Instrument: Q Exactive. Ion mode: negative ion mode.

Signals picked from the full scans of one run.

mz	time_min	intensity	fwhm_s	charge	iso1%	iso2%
436.079	4.55	2.2e5	55	-	-	-
392.053	4.55	1.9e5	55	-	-	-
365.055	4.55	1.4e5	23	1	17	-
565.088	4.55	1.3e5	19	-	-	-
333.092	4.55	1.3e5	34	-	-	-
425.058	4.55	9.7e4	32	1	27	-
795.150	4.55	9.4e4	72	-	-	-
407.029	4.55	8.4e4	22	-	-	-
454.062	4.55	8.0e4	27	-	-	-
763.567	4.55	7.8e4	27	-	-	-
330.028	4.55	6.8e4	6	-	-	-
789.554	4.55	6.7e4	25	-	-	-
112.041	4.55	5.9e4	16	-	-	-
511.084	4.55	4.9e4	31	-	-	-
112.999	4.55	4.8e4	15	-	-	-
220.946	4.55	4.7e4	9	-	-	-
351.058	4.55	4.4e4	7	-	-	-
443.037	4.55	4.2e4	4	-	-	-
430.045	4.55	4.1e4	30	-	-	-
871.597	4.55	4.1e4	6	-	-	-
259.059	4.55	4.0e4	24	-	-	-
435.095	4.55	3.8e4	33	-	-	-
550.093	4.55	3.8e4	6	-	-	-
420.061	4.57	1.1e5	37	-	-	-
436.055	4.57	3.9e4	15	-	-	-
89.028	4.57	8.9e4	6	-	-	-
157.051	4.57	5.6e4	63	-	-	-
122.025	4.57	4.4e4	15	-	-	-
901.177	4.60	1.0e5	64	-	-	-
203.037	4.60	5.1e4	10	-	-	-
153.031	4.60	4.9e4	10	-	-	-
82.030	4.60	4.6e4	10	-	-	-
426.106	4.60	4.6e4	25	-	-	-
549.091	4.62	1.2e5	34	-	-	-
481.025	4.62	1.0e5	54	1	25	-
378.059	4.62	9.3e4	4	-	-	-
116.986	4.62	8.4e4	13	-	-	-
488.086	4.62	7.4e4	18	-	-	-
350.063	4.62	4.6e4	14	-	-	-
461.075	4.62	4.0e4	3	-	-	-
